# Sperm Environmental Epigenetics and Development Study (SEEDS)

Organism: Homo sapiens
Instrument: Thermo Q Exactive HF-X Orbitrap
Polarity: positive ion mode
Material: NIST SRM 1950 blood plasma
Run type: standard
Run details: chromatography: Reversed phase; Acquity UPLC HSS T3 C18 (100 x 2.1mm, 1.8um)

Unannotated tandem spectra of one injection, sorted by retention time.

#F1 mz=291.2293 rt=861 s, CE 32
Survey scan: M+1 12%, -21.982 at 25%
218.867 (100), 249.185 (53), 220.885 (45), 276.944 (31), 219.873 (28), 208.884 (28), 259.113 (26), 176.081 (23), 72.937 (20), 217.022 (18), 202.873 (18), 262.826 (17), 84.960 (17), 190.873 (16)

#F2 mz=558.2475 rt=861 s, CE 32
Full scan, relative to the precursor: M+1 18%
142.939 (100), 438.298 (42), 460.287 (10)

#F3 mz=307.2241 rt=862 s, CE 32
220.880 (100), 80.948 (89), 278.848 (87), 222.884 (82), 202.872 (63), 84.959 (62), 95.085 (60), 218.868 (55), 204.874 (49), 81.070 (48), 292.971 (47), 84.938 (36), 206.886 (35), 173.049 (34), 152.833 (33), 55.054 (33), 203.873 (31), 233.961 (30)

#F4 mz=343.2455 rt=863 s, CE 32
343.245 (100), 284.266 (66), 283.264 (18), 231.004 (4)

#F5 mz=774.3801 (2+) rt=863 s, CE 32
598.894 (100), 439.913 (53), 757.872 (37), 599.892 (36), 916.830 (33), 584.903 (19), 612.902 (18), 917.838 (18), 758.862 (18), 596.894 (16), 453.927 (14), 405.873 (13), 435.922 (13), 594.898 (13), 771.863 (12), 759.869 (11), 600.890 (11), 1075.818 (10)

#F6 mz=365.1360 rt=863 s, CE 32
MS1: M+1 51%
365.134 (100), 336.931 (41), 218.869 (21), 220.883 (10), 318.920 (10), 202.872 (8), 80.948 (8), 299.066 (8), 281.062 (6), 203.874 (5), 79.944 (4)

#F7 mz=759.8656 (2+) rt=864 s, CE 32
598.892 (100), 439.916 (42), 599.894 (34), 757.866 (29), 596.895 (17), 453.926 (13), 405.874 (12), 584.899 (11), 920.836 (11), 600.897 (9), 597.908 (9), 435.923 (9), 291.805 (8), 612.898 (8), 759.869 (7), 440.917 (7), 397.905 (7), 437.918 (7)

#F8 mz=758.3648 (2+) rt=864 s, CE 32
598.890 (100), 439.915 (50), 596.897 (46), 599.892 (45), 612.899 (20), 917.830 (19), 755.868 (18), 405.870 (17), 437.920 (17), 435.926 (15), 597.895 (15), 584.896 (14), 918.835 (14), 453.924 (13), 916.843 (12), 613.895 (11), 291.806 (11), 600.885 (10)

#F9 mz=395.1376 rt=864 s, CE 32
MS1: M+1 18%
363.111 (100), 279.054 (91), 297.064 (88), 253.075 (59), 235.064 (56), 381.118 (19), 131.038 (14), 261.046 (10), 271.087 (8), 293.068 (7), 149.049 (6), 217.053 (5), 179.002 (5), 197.012 (5), 160.991 (5), 297.142 (4)

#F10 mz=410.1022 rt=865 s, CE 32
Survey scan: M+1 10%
149.024 (100), 278.024 (70), 221.961 (68), 105.034 (37), 266.960 (29), 239.969 (27), 165.972 (17), 410.100 (16), 248.949 (16), 55.935 (15), 265.961 (13), 296.034 (13), 379.085 (11), 211.977 (9), 249.021 (9), 322.014 (9), 267.023 (9), 340.025 (8)

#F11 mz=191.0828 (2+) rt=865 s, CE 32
191.085 (100), 126.926 (82), 145.967 (73), 144.937 (56), 163.977 (35), 127.957 (32), 135.117 (19), 121.101 (12), 115.966 (12), 163.027 (10), 83.929 (9), 84.960 (7), 144.959 (7), 130.962 (7), 94.900 (7), 109.101 (7), 126.947 (7), 173.048 (6)

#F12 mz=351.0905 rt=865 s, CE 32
351.091 (100), 322.957 (44), 218.868 (39), 202.873 (37), 304.942 (33), 220.885 (32), 274.980 (10), 67.935 (8), 258.867 (8), 80.948 (7), 340.964 (6), 219.871 (5), 203.881 (5), 272.981 (5), 201.863 (5), 337.695 (5), 286.934 (5), 200.857 (4)

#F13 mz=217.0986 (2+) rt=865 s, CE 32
99.081 (100), 189.021 (94), 202.963 (29), 185.065 (21), 188.969 (21), 186.968 (17), 73.065 (15), 171.009 (15), 70.958 (14), 126.984 (12), 72.938 (11), 58.961 (10), 203.034 (9), 170.961 (9), 206.979 (9), 174.933 (8), 90.987 (6), 220.906 (6)

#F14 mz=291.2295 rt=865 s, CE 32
291.226 (100), 218.868 (74), 220.883 (38), 249.185 (38), 208.883 (29), 176.081 (23), 219.873 (21), 276.946 (20), 84.960 (18), 263.826 (17), 235.024 (16), 202.873 (16), 259.117 (14), 131.001 (13), 90.947 (12), 72.938 (12), 102.972 (11), 109.102 (11)

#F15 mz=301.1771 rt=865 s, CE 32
75.281 (100), 248.809 (67)

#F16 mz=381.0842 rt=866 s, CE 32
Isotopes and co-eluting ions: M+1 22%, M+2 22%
235.025 (100), 100.112 (67), 131.001 (64), 349.167 (63), 367.175 (48), 291.092 (32), 80.948 (30), 105.033 (25), 206.995 (25), 253.037 (25), 323.191 (21)

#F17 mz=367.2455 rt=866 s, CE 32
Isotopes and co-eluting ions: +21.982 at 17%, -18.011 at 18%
367.248 (100), 308.266 (11), 80.948 (10), 338.937 (4), 82.946 (4), 60.026 (4)

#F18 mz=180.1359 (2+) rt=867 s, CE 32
84.960 (100), 149.024 (28), 163.039 (20), 116.986 (18), 102.970 (13), 145.966 (8), 134.995 (8), 88.952 (7), 100.952 (6), 127.956 (5)

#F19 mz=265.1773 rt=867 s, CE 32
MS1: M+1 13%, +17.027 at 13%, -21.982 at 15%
265.177 (100), 227.952 (14), 146.975 (13), 220.997 (13), 202.988 (8), 236.959 (8), 84.960 (8), 206.867 (8), 208.883 (8), 95.086 (7), 224.879 (7), 232.935 (7), 72.937 (6), 128.964 (6), 123.118 (6), 80.948 (6), 109.101 (6), 232.993 (5)

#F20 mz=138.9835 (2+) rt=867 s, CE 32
135.878 (100), 71.969 (90), 136.810 (87), 74.211 (85)

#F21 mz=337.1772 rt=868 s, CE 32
218.868 (100), 220.884 (67), 202.874 (58), 290.965 (49), 308.980 (43), 208.883 (32), 308.902 (30), 322.921 (28), 258.863 (22), 190.872 (21), 230.868 (19), 304.943 (17), 80.948 (15), 203.879 (15), 201.867 (14), 234.898 (13), 219.874 (12), 276.946 (12)

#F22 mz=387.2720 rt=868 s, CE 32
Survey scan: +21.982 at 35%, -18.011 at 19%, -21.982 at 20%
387.273 (100), 355.215 (16), 373.229 (15), 337.206 (5), 80.948 (5)

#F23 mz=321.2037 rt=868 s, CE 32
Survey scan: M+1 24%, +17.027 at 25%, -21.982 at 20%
306.941 (100), 222.885 (70), 261.141 (59), 206.888 (58), 204.873 (58), 80.948 (53), 220.874 (44), 302.801 (40)

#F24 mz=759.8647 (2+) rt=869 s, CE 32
598.890 (100), 439.916 (38), 599.891 (30), 757.867 (27), 596.894 (18), 405.874 (12), 453.927 (12), 435.926 (10), 612.892 (10), 584.904 (10), 440.923 (9), 597.902 (8), 600.889 (8), 920.838 (8), 397.905 (7), 437.915 (7), 759.866 (7), 538.873 (7)

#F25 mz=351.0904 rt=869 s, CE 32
351.092 (100), 322.957 (45), 304.941 (35), 220.884 (35), 218.868 (34), 202.873 (30), 258.862 (10), 274.980 (9), 201.865 (8), 230.869 (6), 272.982 (5), 286.931 (5), 200.859 (5), 319.228 (4), 84.938 (4), 67.935 (4), 219.873 (4), 51.940 (4)

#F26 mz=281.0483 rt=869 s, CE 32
95.085 (100), 165.091 (87), 81.069 (85), 226.889 (83), 57.070 (79), 84.960 (75), 180.888 (74), 97.101 (67), 109.101 (62), 208.883 (60), 121.102 (57), 67.054 (53), 83.085 (50), 107.083 (49), 62.025 (44), 248.901 (43), 281.045 (41), 69.070 (40)

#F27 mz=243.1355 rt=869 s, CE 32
243.133 (100), 229.076 (44), 220.886 (42), 196.971 (29), 99.080 (22), 202.874 (21), 210.981 (21), 214.972 (16), 105.034 (16), 166.947 (15), 211.064 (14), 182.941 (14), 180.961 (13), 228.918 (10), 196.922 (9), 184.957 (9), 200.015 (9), 84.960 (9)

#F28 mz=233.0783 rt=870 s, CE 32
201.045 (100), 173.049 (80), 155.038 (26), 84.960 (21), 219.026 (18), 191.059 (14), 233.077 (11), 205.010 (10), 100.991 (10), 99.080 (9), 219.059 (9), 189.016 (7), 183.033 (6), 56.965 (5), 187.002 (4)

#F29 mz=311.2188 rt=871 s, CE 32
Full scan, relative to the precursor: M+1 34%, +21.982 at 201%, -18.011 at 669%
311.219 (100), 275.201 (7), 80.948 (3), 225.041 (3), 296.918 (2), 84.960 (2), 208.880 (2), 82.944 (2), 218.868 (2), 149.095 (2), 95.085 (2), 236.877 (2), 257.186 (1), 119.085 (1), 284.878 (1), 148.843 (1), 102.946 (1)

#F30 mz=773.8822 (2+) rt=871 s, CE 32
598.891 (100), 439.916 (53), 757.872 (45), 916.845 (38), 599.895 (31), 584.911 (28), 596.897 (25), 612.898 (23), 758.859 (20), 917.838 (18), 771.866 (15), 437.920 (15), 440.920 (14), 594.900 (13), 405.873 (12), 453.927 (11), 291.803 (11), 397.905 (11)

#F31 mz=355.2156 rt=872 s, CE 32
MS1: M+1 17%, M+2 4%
355.216 (100), 337.205 (36), 319.193 (8), 307.196 (3), 213.079 (2)

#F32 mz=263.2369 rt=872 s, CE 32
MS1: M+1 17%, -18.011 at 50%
245.226 (100), 95.086 (52), 81.070 (48), 109.101 (38), 121.101 (34), 133.102 (27), 147.117 (26), 67.054 (25), 135.117 (24), 161.132 (23), 119.086 (22), 123.117 (21), 107.086 (20), 175.149 (19), 93.069 (18), 208.883 (16), 84.960 (15), 149.132 (15)

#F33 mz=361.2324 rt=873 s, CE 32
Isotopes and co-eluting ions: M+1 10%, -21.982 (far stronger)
361.233 (100), 129.018 (6), 185.082 (4), 347.154 (2), 235.094 (2), 91.053 (2), 80.948 (2), 301.105 (1), 184.820 (1), 208.886 (1)

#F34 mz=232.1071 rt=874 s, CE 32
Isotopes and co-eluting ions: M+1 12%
232.107 (100), 217.084 (42), 143.071 (10), 201.043 (4), 173.048 (3), 100.112 (2), 174.128 (2)

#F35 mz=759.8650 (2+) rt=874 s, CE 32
598.891 (100), 439.915 (43), 599.892 (33), 757.866 (27), 596.899 (17), 405.871 (12), 453.930 (12), 584.905 (11), 435.923 (10), 920.837 (9), 600.883 (9), 612.893 (9), 597.892 (8), 397.904 (8), 440.922 (8), 437.924 (7), 291.807 (7), 303.807 (6)

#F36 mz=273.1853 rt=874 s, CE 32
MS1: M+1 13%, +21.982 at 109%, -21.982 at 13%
273.183 (100), 255.174 (45), 220.884 (27), 218.869 (20), 202.874 (12), 219.875 (10), 201.865 (9), 67.935 (8), 212.974 (7), 203.883 (6), 51.940 (6), 240.152 (4), 84.959 (3), 226.137 (3), 234.900 (3), 183.913 (3), 227.926 (3), 102.948 (3)

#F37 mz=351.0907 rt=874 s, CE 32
351.090 (100), 322.956 (50), 218.867 (34), 202.873 (32), 220.884 (31), 304.941 (31), 219.874 (8), 319.222 (8), 274.980 (7), 336.930 (6), 340.965 (6), 333.281 (6), 80.947 (6), 201.867 (6), 216.888 (5), 272.979 (4), 286.930 (4), 203.877 (4)

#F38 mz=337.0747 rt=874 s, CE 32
218.868 (100), 220.883 (77), 202.874 (65), 308.976 (56), 290.966 (43), 208.884 (37), 322.923 (32), 258.864 (26), 308.900 (26), 201.865 (16), 304.948 (14), 190.874 (13), 242.910 (12), 234.902 (12), 230.872 (11), 219.876 (10), 273.240 (10), 67.934 (10)

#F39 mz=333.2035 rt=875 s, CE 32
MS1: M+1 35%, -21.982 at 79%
333.206 (100), 218.871 (9), 220.884 (7), 301.146 (6), 80.948 (4), 219.870 (3), 81.070 (2)

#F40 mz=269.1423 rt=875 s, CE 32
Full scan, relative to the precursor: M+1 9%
255.127 (100), 237.117 (37), 269.145 (25), 210.937 (11), 56.965 (7), 173.050 (6), 84.960 (5), 222.900 (5)

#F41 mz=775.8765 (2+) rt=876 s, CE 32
598.892 (100), 439.915 (88), 757.867 (45), 599.893 (34), 584.910 (23), 758.872 (22), 600.893 (21), 397.906 (18), 612.884 (17), 440.922 (17), 453.918 (16), 743.877 (12), 405.878 (11), 1079.797 (10), 596.890 (10), 759.854 (9), 920.831 (9), 916.835 (9)

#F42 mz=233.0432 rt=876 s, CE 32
201.045 (100), 173.049 (73), 155.038 (24), 84.960 (18), 219.028 (18), 191.060 (17), 205.011 (12), 219.060 (10), 100.991 (8), 99.080 (8), 189.017 (7), 183.035 (6), 56.966 (5), 187.002 (5)

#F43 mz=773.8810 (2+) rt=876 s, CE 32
598.891 (100), 439.917 (43), 757.876 (42), 916.843 (30), 599.889 (25), 596.896 (24), 584.905 (22), 612.896 (17), 758.855 (17), 917.834 (16), 771.870 (13), 453.927 (13), 435.920 (12), 405.875 (12), 397.900 (12), 743.889 (11), 594.899 (11), 597.890 (11)

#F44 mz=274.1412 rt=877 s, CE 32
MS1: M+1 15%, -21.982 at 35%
274.138 (100), 182.940 (18), 227.974 (17), 183.913 (15), 221.884 (15), 84.959 (14), 220.878 (11), 219.867 (11), 256.173 (8), 203.875 (7), 145.966 (7), 202.867 (6), 245.985 (6), 201.921 (6), 222.882 (5), 185.152 (4), 102.947 (4), 67.935 (4)

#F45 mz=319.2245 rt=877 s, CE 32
319.227 (100), 220.884 (64), 218.868 (41), 202.873 (39), 304.939 (22), 219.875 (13), 67.935 (10), 201.866 (10), 203.879 (9), 221.885 (7), 234.901 (7), 102.949 (7), 84.937 (6), 51.941 (6), 91.054 (6), 230.868 (5), 80.948 (4), 242.903 (4)

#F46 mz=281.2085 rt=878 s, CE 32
95.086 (100), 208.883 (75), 109.102 (70), 84.960 (64), 180.887 (63), 165.092 (63), 81.070 (59), 80.948 (50), 220.905 (49), 83.086 (48), 82.945 (45), 245.231 (45), 99.062 (40), 267.125 (39), 99.045 (38), 133.101 (38), 57.070 (37), 69.070 (35)

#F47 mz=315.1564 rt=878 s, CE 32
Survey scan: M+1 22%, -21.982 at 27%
203.046 (100), 259.107 (86), 301.059 (74), 171.006 (42), 80.948 (35), 187.113 (33), 84.960 (31), 57.070 (25), 288.849 (21), 233.073 (18)

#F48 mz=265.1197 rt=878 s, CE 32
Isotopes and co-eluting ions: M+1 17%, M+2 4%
265.119 (100), 227.953 (17), 146.976 (15), 220.998 (15), 95.085 (13), 208.884 (12), 202.986 (11), 206.867 (10), 84.960 (10), 232.994 (9), 234.959 (9), 96.938 (9), 80.948 (8), 236.954 (7), 232.937 (7), 81.070 (7), 67.054 (7), 251.006 (7)

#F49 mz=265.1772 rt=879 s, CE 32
265.179 (100), 227.953 (7), 146.975 (6), 208.882 (5), 220.997 (5), 81.070 (5), 206.869 (4), 202.985 (4), 236.958 (4), 232.995 (4), 96.938 (4), 95.085 (3), 123.117 (3), 72.938 (3), 251.009 (3), 203.881 (3), 234.960 (3), 109.102 (3)

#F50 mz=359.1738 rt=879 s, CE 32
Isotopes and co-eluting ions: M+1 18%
257.142 (100), 275.153 (40), 239.132 (23), 313.168 (22), 327.086 (9), 271.157 (6), 84.960 (6), 112.991 (5), 131.002 (4)

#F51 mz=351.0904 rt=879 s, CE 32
351.092 (100), 322.957 (52), 218.868 (44), 220.884 (44), 304.944 (42), 202.874 (41), 337.199 (19), 307.189 (16), 274.980 (13), 339.164 (8), 219.876 (8), 336.950 (7), 257.144 (7), 200.861 (6), 155.030 (6), 319.214 (6), 272.983 (6), 95.085 (5)

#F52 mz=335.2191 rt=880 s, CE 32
335.220 (100), 91.055 (3), 275.154 (3), 303.135 (2), 302.774 (2), 80.948 (2), 317.190 (2), 250.074 (2), 320.942 (2), 303.229 (2), 303.900 (2)

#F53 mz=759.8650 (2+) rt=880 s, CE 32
598.891 (100), 439.916 (36), 599.893 (30), 757.866 (25), 596.898 (16), 405.874 (12), 453.927 (11), 435.921 (11), 584.905 (11), 597.903 (9), 920.830 (9), 612.897 (8), 397.901 (8), 600.895 (8), 440.915 (8), 437.921 (7), 291.808 (6), 538.862 (5)

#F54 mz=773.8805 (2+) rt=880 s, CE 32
598.891 (100), 439.917 (54), 757.874 (40), 599.893 (35), 916.841 (27), 596.904 (25), 584.913 (25), 453.926 (19), 612.895 (18), 758.865 (17), 771.854 (17), 917.839 (15), 405.877 (15), 435.919 (14), 594.897 (13), 585.908 (12), 302.799 (11), 397.905 (11)

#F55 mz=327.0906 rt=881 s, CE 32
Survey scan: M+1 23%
98.984 (100), 174.992 (30), 84.960 (15), 80.948 (11), 299.153 (8), 313.206 (7), 250.999 (5), 295.220 (5), 139.073 (5), 89.060 (5), 143.085 (4)

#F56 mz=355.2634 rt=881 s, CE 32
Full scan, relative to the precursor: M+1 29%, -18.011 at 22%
355.266 (100), 159.117 (33), 80.948 (31), 341.229 (28), 213.162 (25)

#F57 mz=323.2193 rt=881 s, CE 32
208.883 (100), 308.935 (90), 323.220 (67), 218.867 (49), 190.873 (42), 72.937 (32), 220.885 (27), 206.869 (23), 84.938 (21), 290.927 (19), 191.881 (19), 236.882 (18), 224.880 (15), 202.873 (15), 80.948 (15), 207.875 (14), 102.948 (14), 277.095 (14)

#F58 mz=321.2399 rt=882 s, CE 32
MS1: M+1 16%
289.177 (100), 146.981 (95), 306.940 (77), 206.887 (64), 222.884 (58), 221.055 (56), 233.068 (56), 257.105 (51), 80.948 (48), 303.234 (43), 233.117 (41), 188.879 (41), 88.941 (37), 185.048 (36), 261.151 (35)

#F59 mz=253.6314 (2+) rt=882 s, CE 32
197.118 (100), 141.055 (38), 98.985 (26), 84.960 (25), 95.086 (25), 175.006 (22), 109.101 (22), 81.070 (21), 285.173 (19), 179.106 (17), 57.070 (17), 163.005 (14), 239.941 (13), 123.117 (12), 137.132 (12), 221.012 (12), 184.073 (10), 129.525 (10)

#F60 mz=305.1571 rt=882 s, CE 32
305.160 (100), 220.884 (68), 218.869 (55), 202.874 (47), 219.875 (21), 201.865 (19), 290.964 (17), 67.935 (14), 203.880 (13), 234.899 (11), 242.903 (10), 276.853 (10), 51.940 (9), 221.884 (7), 216.889 (7), 230.869 (7), 84.938 (5), 258.844 (5)
